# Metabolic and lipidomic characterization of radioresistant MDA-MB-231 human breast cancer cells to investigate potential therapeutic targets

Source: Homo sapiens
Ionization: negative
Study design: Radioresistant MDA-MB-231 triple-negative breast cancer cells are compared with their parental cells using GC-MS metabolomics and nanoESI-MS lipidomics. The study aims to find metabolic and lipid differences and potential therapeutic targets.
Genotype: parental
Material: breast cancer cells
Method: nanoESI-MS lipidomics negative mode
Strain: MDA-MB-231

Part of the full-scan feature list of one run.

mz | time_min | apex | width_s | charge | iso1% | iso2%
719.6 | 0.82 | 3.4e3 | 8 | - | - | -
805.8 | 0.82 | 2.3e3 | 1 | - | - | -
606.1 | 0.82 | 2.1e3 | 2 | - | - | -
576.1 | 0.82 | 4.1e3 | 4 | - | - | -
550.1 | 0.82 | 3.8e3 | 7 | - | - | -
757.8 | 0.82 | 3.7e3 | 7 | - | - | -
580.5 | 0.82 | 3.4e3 | 3 | - | - | -
819.4 | 0.82 | 3.4e3 | 5 | - | - | -
552.4 | 0.82 | 2.9e3 | 2 | - | - | -
533.3 | 0.82 | 2.7e3 | 6 | - | - | -
551.8 | 0.82 | 2.6e3 | 5 | - | - | -
592.2 | 0.82 | 4.8e3 | 6 | - | - | -
580.9 | 0.82 | 3.4e3 | 2 | - | - | -
635.0 | 0.82 | 2.5e3 | 12 | - | - | -
783.1 | 0.82 | 2.4e3 | 8 | - | - | -
599.8 | 0.82 | 3.3e3 | 7 | - | - | -
836.7 | 0.82 | 3.2e3 | 2 | - | - | -
633.0 | 0.82 | 2.8e3 | 14 | - | - | -
642.1 | 0.82 | 2.4e3 | 6 | - | - | -
588.0 | 0.83 | 4.8e3 | 13 | - | - | -
597.3 | 0.83 | 3.8e3 | 4 | - | - | -
508.5 | 0.83 | 3.3e3 | 3 | - | - | -
640.3 | 0.83 | 2.9e3 | 3 | - | - | -
640.8 | 0.83 | 2.3e3 | 8 | - | - | -
1012.5 | 0.83 | 2.3e3 | 5 | - | - | -
599.1 | 0.83 | 2.2e3 | 7 | - | - | -
538.1 | 0.83 | 4.8e3 | 6 | - | - | -
746.7 | 0.83 | 3.1e3 | 3 | - | - | -
615.4 | 0.83 | 2.8e3 | 2 | - | - | -
593.6 | 0.83 | 4.4e3 | 1 | - | - | -
784.9 | 0.83 | 4.3e3 | 7 | - | - | -
614.2 | 0.83 | 3.5e3 | 7 | - | - | -
750.6 | 0.83 | 2.9e3 | 5 | - | - | -
883.5 | 0.83 | 2.4e3 | 3 | - | - | -
1038.0 | 0.83 | 2.3e3 | 1 | - | - | -
1062.9 | 0.83 | 2.3e3 | 13 | - | - | -
1037.3 | 0.83 | 2.2e3 | 13 | - | - | -
836.5 | 0.83 | 4.2e3 | 7 | - | - | -
889.6 | 0.83 | 2.7e3 | 4 | - | - | -
1039.3 | 0.83 | 2.6e3 | 5 | - | - | -
